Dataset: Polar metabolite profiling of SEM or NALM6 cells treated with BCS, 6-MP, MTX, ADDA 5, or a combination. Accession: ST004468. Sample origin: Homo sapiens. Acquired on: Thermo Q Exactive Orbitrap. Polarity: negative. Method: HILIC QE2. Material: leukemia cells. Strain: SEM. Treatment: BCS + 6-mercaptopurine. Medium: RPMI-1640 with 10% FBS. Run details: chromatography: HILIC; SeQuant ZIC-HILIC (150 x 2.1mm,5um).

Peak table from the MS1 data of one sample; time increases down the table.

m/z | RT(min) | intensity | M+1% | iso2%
277.944 | 6.55 | 1.8e6 | - | -
350.976 | 6.55 | 1.7e6 | 14 | 8
261.981 | 6.55 | 1.4e6 | - | -
258.978 | 6.55 | 6.9e5 | - | -
366.987 | 6.55 | 6.2e5 | - | -
321.001 | 6.55 | 4.4e5 | - | -
321.985 | 6.55 | 3.7e5 | - | -
394.923 | 6.55 | 2.6e5 | - | -
306.971 | 6.55 | 2.4e5 | - | -
408.060 | 6.55 | 2.3e5 | - | -
277.975 | 6.55 | 2.3e5 | - | -
112.989 | 6.56 | 2.2e6 | - | -
226.997 | 6.56 | 1.1e6 | - | -
380.986 | 6.56 | 1.1e6 | 16 | -
106.997 | 6.56 | 8.3e5 | - | -
136.042 | 6.56 | 6.5e5 | - | -
228.994 | 6.56 | 4.0e5 | - | -
163.026 | 6.56 | 3.2e5 | - | -
555.021 | 6.58 | 1.8e6 | 29 | -
586.993 | 6.58 | 1.5e6 | - | -
394.992 | 6.58 | 1.4e6 | - | -
390.037 | 6.58 | 1.1e6 | - | -
394.987 | 6.58 | 8.6e5 | - | -
537.009 | 6.58 | 6.7e5 | - | -
379.978 | 6.58 | 6.7e5 | - | -
316.040 | 6.58 | 4.4e5 | - | -
246.018 | 6.58 | 3.8e5 | - | -
262.989 | 6.58 | 3.6e5 | - | -
398.956 | 6.58 | 3.5e5 | - | -
395.168 | 6.58 | 3.4e5 | - | -
594.980 | 6.58 | 3.2e5 | - | -
416.948 | 6.58 | 3.1e5 | - | -
593.979 | 6.58 | 3.0e5 | - | -
337.013 | 6.58 | 2.9e5 | - | -
373.022 | 6.58 | 2.6e5 | - | -
378.970 | 6.58 | 2.1e5 | - | -
271.035 | 6.58 | 2.0e5 | - | -
154.016 | 6.58 | 6.7e5 | - | -
131.038 | 6.58 | 2.8e5 | - | -
157.125 | 6.58 | 2.7e5 | - | -
726.996 | 6.60 | 1.7e6 | 27 | 16
812.923 | 6.60 | 1.0e6 | 36 | -
277.009 | 6.60 | 9.8e5 | 20 | -
212.076 | 6.60 | 6.8e5 | - | -
126.987 | 6.60 | 6.2e5 | - | -
121.001 | 6.60 | 5.6e5 | - | -
261.010 | 6.60 | 4.2e5 | - | -
87.885 | 6.60 | 3.9e5 | - | -
394.753 | 6.60 | 3.5e5 | - | -
780.952 | 6.60 | 2.7e5 | - | -
143.109 | 6.60 | 1.9e5 | - | -
157.053 | 6.63 | 2.3e5 | - | -
111.010 | 6.65 | 2.2e6 | - | -
233.031 | 6.65 | 1.7e6 | - | -
112.989 | 6.65 | 1.3e6 | - | -
109.042 | 6.65 | 1.1e6 | - | -
246.023 | 6.65 | 1.0e6 | - | -
226.997 | 6.65 | 5.6e5 | - | -
106.997 | 6.65 | 5.5e5 | - | -
383.047 | 6.65 | 4.2e5 | - | -
110.026 | 6.65 | 3.8e5 | - | -
182.996 | 6.65 | 3.6e5 | - | -
121.053 | 6.65 | 2.8e5 | - | -
122.037 | 6.65 | 2.6e5 | - | -
124.053 | 6.65 | 2.4e5 | - | -
228.994 | 6.65 | 2.0e5 | - | -
178.993 | 6.65 | 1.9e5 | - | -
166.016 | 6.65 | 1.9e5 | - | -
272.002 | 6.68 | 1.8e6 | - | -
213.982 | 6.68 | 5.7e5 | - | -
122.026 | 6.68 | 3.3e5 | - | -
426.938 | 6.70 | 1.2e6 | 18 | 12
277.944 | 6.70 | 1.2e6 | 9 | 10
274.000 | 6.70 | 1.2e6 | - | -
350.976 | 6.70 | 1.1e6 | - | -
586.993 | 6.70 | 9.0e5 | - | -
395.955 | 6.70 | 7.8e5 | - | -
394.988 | 6.70 | 6.5e5 | 31 | -
395.175 | 6.70 | 4.2e5 | 16 | -
280.057 | 6.70 | 1.9e5 | - | -
260.993 | 6.70 | 2.8e6 | 16 | 11
303.975 | 6.70 | 2.1e6 | 12 | 9
273.977 | 6.70 | 2.0e6 | 10 | 10
275.980 | 6.70 | 1.9e6 | - | -
641.946 | 6.70 | 1.3e6 | 18 | -
232.974 | 6.70 | 1.1e6 | - | -
261.981 | 6.70 | 9.9e5 | - | -
625.951 | 6.70 | 8.3e5 | - | -
233.982 | 6.70 | 8.2e5 | - | -
242.982 | 6.70 | 6.7e5 | - | -
245.981 | 6.70 | 6.0e5 | 9 | 20
261.966 | 6.70 | 5.6e5 | - | -
227.005 | 6.70 | 5.4e5 | - | -
410.960 | 6.70 | 5.3e5 | 18 | 12
228.979 | 6.70 | 4.3e5 | - | -
492.933 | 6.70 | 3.9e5 | - | -
283.264 | 6.70 | 3.4e5 | - | -
416.947 | 6.70 | 3.0e5 | - | -
244.974 | 6.70 | 2.6e5 | - | -
152.986 | 6.70 | 2.5e5 | - | -
230.982 | 6.70 | 2.3e5 | - | -
426.955 | 6.70 | 2.2e5 | - | -
395.181 | 6.70 | 2.1e5 | - | -
205.987 | 6.73 | 9.2e5 | - | -
213.992 | 6.73 | 9.1e5 | - | -
217.987 | 6.73 | 3.8e5 | - | -
243.989 | 6.75 | 2.8e6 | - | -
151.982 | 6.75 | 1.9e6 | - | -
273.976 | 6.75 | 1.7e6 | - | -
200.018 | 6.75 | 1.6e6 | - | -
261.980 | 6.75 | 1.4e6 | - | -
167.006 | 6.75 | 1.2e6 | - | -
232.974 | 6.75 | 1.2e6 | - | -
198.015 | 6.75 | 1.2e6 | - | -
193.008 | 6.75 | 9.7e5 | - | -
227.005 | 6.75 | 9.2e5 | - | -
199.010 | 6.75 | 8.3e5 | - | -
175.011 | 6.75 | 8.1e5 | - | -
175.026 | 6.75 | 7.3e5 | - | -
292.963 | 6.75 | 7.2e5 | - | -
242.982 | 6.75 | 7.0e5 | - | -
168.985 | 6.75 | 6.8e5 | - | -
148.053 | 6.75 | 6.4e5 | - | -
172.024 | 6.75 | 5.1e5 | - | -
261.966 | 6.75 | 4.6e5 | - | -
136.053 | 6.75 | 4.4e5 | - | -
185.970 | 6.75 | 4.3e5 | - | -
330.046 | 6.75 | 3.8e5 | - | -
171.069 | 6.75 | 3.7e5 | - | -
163.064 | 6.75 | 3.6e5 | - | -
175.063 | 6.75 | 3.4e5 | - | -
185.987 | 6.75 | 3.3e5 | - | -
230.982 | 6.75 | 3.3e5 | - | -
203.995 | 6.75 | 3.1e5 | - | -
162.068 | 6.75 | 3.0e5 | - | -
150.069 | 6.75 | 3.0e5 | - | -
164.048 | 6.75 | 3.0e5 | - | -
277.995 | 6.75 | 2.5e5 | - | -
289.982 | 6.75 | 2.4e5 | - | -
215.995 | 6.75 | 2.3e5 | - | -
177.998 | 6.75 | 2.2e5 | - | -
160.053 | 6.75 | 2.2e5 | - | -
159.069 | 6.75 | 2.2e5 | - | -
261.948 | 6.75 | 2.2e5 | - | -
178.063 | 6.75 | 2.1e5 | - | -
177.079 | 6.75 | 2.0e5 | - | -
146.037 | 6.75 | 1.9e5 | - | -
161.048 | 6.75 | 1.9e5 | - | -
111.010 | 6.78 | 1.7e6 | - | -
233.031 | 6.78 | 1.3e6 | - | -
350.976 | 6.78 | 1.2e6 | - | -
112.989 | 6.78 | 1.0e6 | - | -
122.026 | 6.78 | 3.6e5 | - | -
383.047 | 6.78 | 2.4e5 | - | -
161.037 | 6.78 | 2.3e5 | - | -
226.997 | 6.78 | 2.2e5 | - | -
245.972 | 6.80 | 2.5e6 | - | -
273.976 | 6.80 | 1.3e6 | 14 | 10
277.943 | 6.80 | 1.3e6 | - | -
351.012 | 6.80 | 1.2e6 | 20 | -
275.979 | 6.80 | 1.2e6 | - | -
261.981 | 6.80 | 9.4e5 | - | -
232.974 | 6.80 | 7.3e5 | - | -
367.006 | 6.80 | 7.1e5 | - | -
641.945 | 6.80 | 6.4e5 | - | -
87.885 | 6.80 | 6.2e5 | - | -
625.951 | 6.80 | 6.1e5 | - | -
231.990 | 6.80 | 6.0e5 | - | -
154.964 | 6.80 | 5.3e5 | - | -
233.982 | 6.80 | 5.0e5 | - | -
255.233 | 6.80 | 4.9e5 | 18 | -
410.960 | 6.80 | 4.8e5 | - | -
242.982 | 6.80 | 4.8e5 | - | -
124.995 | 6.80 | 4.5e5 | - | -
227.005 | 6.80 | 3.5e5 | - | -
261.966 | 6.80 | 3.2e5 | - | -
492.932 | 6.80 | 2.8e5 | - | -
261.948 | 6.80 | 2.8e5 | - | -
152.986 | 6.80 | 2.7e5 | - | -
228.979 | 6.80 | 2.6e5 | - | -
426.955 | 6.80 | 2.2e5 | - | -
143.109 | 6.80 | 2.2e5 | - | -
593.979 | 6.80 | 2.2e5 | - | -
258.977 | 6.80 | 2.1e5 | - | -
230.982 | 6.80 | 2.0e5 | - | -
726.995 | 6.83 | 2.8e6 | 40 | -
391.033 | 6.83 | 2.7e6 | - | -
335.017 | 6.83 | 2.6e6 | - | -
246.024 | 6.83 | 2.0e6 | 11 | -
390.037 | 6.83 | 6.7e5 | - | -
126.987 | 6.83 | 6.2e5 | - | -
212.076 | 6.83 | 6.0e5 | - | -
316.040 | 6.83 | 4.6e5 | - | -
363.037 | 6.83 | 4.6e5 | - | -
553.004 | 6.83 | 3.0e5 | - | -
199.023 | 6.83 | 2.8e5 | - | -
378.970 | 6.83 | 2.7e5 | - | -
289.037 | 6.83 | 2.3e5 | - | -
295.885 | 6.83 | 2.1e5 | - | -
458.903 | 6.83 | 2.0e5 | - | -
233.031 | 6.85 | 1.0e6 | - | -
555.022 | 6.87 | 1.3e6 | - | -
283.264 | 6.87 | 3.7e5 | - | -
594.979 | 6.87 | 2.9e5 | 37 | -
759.972 | 6.88 | 2.0e6 | 52 | -
277.009 | 6.88 | 1.2e6 | 15 | -
812.923 | 6.88 | 1.1e6 | 26 | -
409.043 | 6.88 | 1.1e6 | - | -
586.993 | 6.88 | 8.7e5 | 25 | -
625.951 | 6.88 | 5.1e5 | - | -
382.966 | 6.88 | 5.1e5 | - | -
323.062 | 6.88 | 4.3e5 | - | -
416.947 | 6.88 | 3.9e5 | - | -
395.173 | 6.88 | 3.5e5 | - | -
392.037 | 6.88 | 3.5e5 | 37 | -
780.951 | 6.88 | 3.2e5 | - | -
123.010 | 6.88 | 3.1e5 | - | -
157.125 | 6.88 | 3.0e5 | - | -
384.975 | 6.88 | 2.7e5 | - | -
337.013 | 6.88 | 2.3e5 | - | -
274.998 | 6.88 | 2.2e5 | - | -
366.971 | 6.88 | 2.1e5 | - | -
372.958 | 6.88 | 2.0e5 | - | -
245.971 | 6.90 | 2.6e6 | - | -
124.000 | 6.90 | 2.3e6 | - | -
277.943 | 6.90 | 2.2e6 | - | -
122.992 | 6.90 | 1.8e6 | - | -
426.937 | 6.90 | 1.6e6 | 10 | 10
273.976 | 6.90 | 1.5e6 | 12 | -
275.979 | 6.90 | 1.5e6 | - | -
143.000 | 6.90 | 1.4e6 | - | -
303.974 | 6.90 | 1.4e6 | 14 | 7
274.000 | 6.90 | 1.1e6 | - | -
261.980 | 6.90 | 9.6e5 | - | -
200.018 | 6.90 | 8.0e5 | - | -
232.974 | 6.90 | 7.8e5 | - | -
394.753 | 6.90 | 7.0e5 | - | -
410.960 | 6.90 | 6.1e5 | - | -
132.058 | 6.90 | 5.8e5 | - | -
233.982 | 6.90 | 5.7e5 | - | -
199.011 | 6.90 | 5.4e5 | - | -
242.982 | 6.90 | 5.4e5 | - | -
227.005 | 6.90 | 5.2e5 | - | -
229.016 | 6.90 | 4.9e5 | - | -
641.945 | 6.90 | 4.5e5 | - | -
321.001 | 6.90 | 4.5e5 | 16 | -
398.956 | 6.90 | 4.3e5 | - | -
137.037 | 6.90 | 4.1e5 | - | -
261.948 | 6.90 | 4.1e5 | - | -
245.981 | 6.90 | 3.8e5 | - | -
316.040 | 6.90 | 3.3e5 | - | -
154.998 | 6.90 | 3.2e5 | - | -
152.037 | 6.90 | 3.1e5 | - | -
108.005 | 6.90 | 3.1e5 | - | -
120.058 | 6.90 | 3.0e5 | - | -
395.940 | 6.90 | 3.0e5 | - | -
130.042 | 6.90 | 2.9e5 | - | -
217.987 | 6.90 | 2.7e5 | - | -
131.038 | 6.90 | 2.6e5 | - | -
492.931 | 6.90 | 2.3e5 | - | -
230.982 | 6.90 | 2.3e5 | - | -
121.053 | 6.90 | 2.1e5 | - | -
133.053 | 6.90 | 2.1e5 | - | -
365.975 | 6.90 | 1.9e5 | - | -
183.989 | 6.90 | 1.9e5 | - | -
173.010 | 6.93 | 1.9e6 | - | -
109.042 | 6.93 | 8.1e5 | - | -
384.975 | 6.95 | 2.8e5 | - | -
226.997 | 6.95 | 7.0e5 | - | -
383.047 | 6.95 | 5.0e5 | - | -
106.997 | 6.95 | 4.4e5 | - | -
124.053 | 6.95 | 2.8e5 | - | -
122.037 | 6.95 | 2.5e5 | - | -
273.976 | 6.98 | 1.1e6 | - | -
303.975 | 6.98 | 1.1e6 | 13 | -
260.987 | 6.98 | 6.0e5 | - | -
232.974 | 6.98 | 5.7e5 | - | -
231.990 | 6.98 | 4.9e5 | - | -
242.982 | 6.98 | 3.9e5 | - | -
321.985 | 6.98 | 2.5e5 | - | -
277.996 | 6.98 | 2.3e5 | - | -
244.974 | 6.98 | 2.0e5 | - | -
276.017 | 7.00 | 1.5e6 | - | -
350.975 | 7.00 | 1.4e6 | - | -
272.002 | 7.00 | 5.0e5 | - | -
205.987 | 7.05 | 7.3e5 | - | -
229.016 | 7.05 | 2.4e5 | - | -
230.982 | 7.05 | 2.1e5 | - | -
273.976 | 7.07 | 2.8e6 | 13 | 7
275.979 | 7.07 | 2.5e6 | - | -
350.976 | 7.07 | 1.8e6 | 15 | 9
321.985 | 7.07 | 1.5e6 | - | -
274.000 | 7.07 | 1.4e6 | - | -
426.938 | 7.07 | 1.3e6 | 19 | 12
261.981 | 7.07 | 1.3e6 | - | -
277.944 | 7.07 | 1.0e6 | - | -
232.974 | 7.07 | 9.7e5 | - | -
269.039 | 7.07 | 9.5e5 | 16 | -
245.972 | 7.07 | 7.9e5 | - | -
242.982 | 7.07 | 7.5e5 | - | -
233.982 | 7.07 | 7.2e5 | - | -
409.043 | 7.07 | 6.3e5 | 13 | -
245.982 | 7.07 | 6.3e5 | - | -
410.960 | 7.07 | 5.9e5 | - | -
380.986 | 7.07 | 5.3e5 | - | -
395.177 | 7.07 | 5.2e5 | 13 | -
321.001 | 7.07 | 4.8e5 | - | -
301.011 | 7.07 | 4.6e5 | - | -
227.005 | 7.07 | 4.3e5 | - | -
625.951 | 7.07 | 3.5e5 | 27 | -
398.956 | 7.07 | 3.4e5 | - | -
372.959 | 7.07 | 2.5e5 | - | -
365.977 | 7.07 | 2.4e5 | - | -
244.974 | 7.07 | 2.4e5 | - | -
228.979 | 7.07 | 2.3e5 | - | -
245.016 | 7.10 | 2.1e6 | 10 | 5
335.017 | 7.10 | 2.1e6 | - | -
351.012 | 7.10 | 1.1e6 | - | -
255.233 | 7.10 | 5.7e5 | 18 | -
416.947 | 7.10 | 4.6e5 | - | -
283.264 | 7.10 | 4.1e5 | - | -
367.007 | 7.10 | 3.8e5 | 17 | -
537.009 | 7.10 | 3.1e5 | - | -
384.975 | 7.10 | 2.5e5 | - | -
553.004 | 7.10 | 1.9e5 | - | -
143.000 | 7.13 | 1.5e6 | - | -
217.021 | 7.13 | 1.3e6 | 11 | -
355.052 | 7.13 | 1.1e6 | 13 | -
116.073 | 7.13 | 9.7e5 | - | -
122.087 | 7.13 | 9.6e5 | - | -
233.031 | 7.13 | 9.1e5 | - | -
726.996 | 7.13 | 7.2e5 | 31 | -
212.076 | 7.13 | 6.4e5 | 12 | -
165.042 | 7.13 | 5.6e5 | - | -
759.973 | 7.13 | 4.9e5 | 58 | 20
812.923 | 7.13 | 4.4e5 | 43 | 24
201.026 | 7.13 | 3.7e5 | - | -
337.042 | 7.13 | 3.7e5 | - | -
187.023 | 7.13 | 3.5e5 | - | -
226.997 | 7.13 | 3.3e5 | - | -
383.047 | 7.13 | 3.1e5 | - | -
780.952 | 7.13 | 2.6e5 | - | -
126.987 | 7.13 | 2.3e5 | - | -
273.977 | 7.15 | 6.3e5 | - | -
303.975 | 7.15 | 6.1e5 | - | -
275.980 | 7.15 | 5.7e5 | - | -
230.990 | 7.15 | 1.9e5 | - | -
335.043 | 7.15 | 4.8e5 | - | -
261.042 | 7.15 | 2.7e5 | - | -
307.048 | 7.15 | 2.4e5 | - | -
165.998 | 7.20 | 2.4e6 | - | -
323.062 | 7.20 | 2.4e6 | 13 | -
128.037 | 7.20 | 2.1e6 | - | -
249.062 | 7.20 | 1.9e6 | - | -
230.011 | 7.20 | 1.8e6 | 12 | 9
382.965 | 7.20 | 1.6e6 | - | -
291.008 | 7.20 | 1.3e6 | - | -
247.027 | 7.20 | 1.3e6 | - | -
207.052 | 7.20 | 1.1e6 | - | -
377.033 | 7.20 | 1.1e6 | 12 | -
555.021 | 7.20 | 9.7e5 | - | -
141.021 | 7.20 | 8.9e5 | - | -
378.988 | 7.20 | 8.1e5 | 13 | -
362.042 | 7.20 | 7.3e5 | - | -
231.051 | 7.20 | 7.3e5 | - | -
287.041 | 7.20 | 6.7e5 | - | -
333.047 | 7.20 | 6.6e5 | - | -
140.000 | 7.20 | 6.5e5 | - | -
256.047 | 7.20 | 5.9e5 | - | -
283.264 | 7.20 | 5.8e5 | - | -
153.021 | 7.20 | 5.7e5 | - | -
291.053 | 7.20 | 4.6e5 | - | -
235.046 | 7.20 | 4.6e5 | - | -
247.046 | 7.20 | 4.4e5 | - | -
201.041 | 7.20 | 4.4e5 | - | -
291.036 | 7.20 | 4.3e5 | 15 | 24
557.019 | 7.20 | 3.9e5 | 22 | -
319.048 | 7.20 | 3.8e5 | - | -
322.997 | 7.20 | 3.5e5 | - | -
246.031 | 7.20 | 3.5e5 | - | -
571.016 | 7.20 | 3.1e5 | - | -
303.084 | 7.20 | 2.9e5 | - | -
386.973 | 7.20 | 2.7e5 | - | -
423.998 | 7.20 | 2.7e5 | - | -
134.051 | 7.20 | 2.6e5 | - | -
381.049 | 7.20 | 2.5e5 | - | -
165.068 | 7.20 | 2.5e5 | - | -
579.001 | 7.20 | 2.5e5 | - | -
359.111 | 7.20 | 2.5e5 | - | -
73.029 | 7.20 | 2.3e5 | - | -
385.089 | 7.20 | 2.2e5 | - | -
439.046 | 7.20 | 2.1e5 | - | -
115.042 | 7.20 | 1.9e5 | - | -
147.031 | 7.22 | 2.8e6 | 6 | -
119.036 | 7.22 | 2.8e6 | - | -
163.026 | 7.22 | 2.3e6 | - | -
89.024 | 7.22 | 1.9e6 | - | -
87.009 | 7.22 | 1.9e6 | - | -
99.009 | 7.22 | 1.6e6 | - | -
157.027 | 7.22 | 1.4e6 | - | -
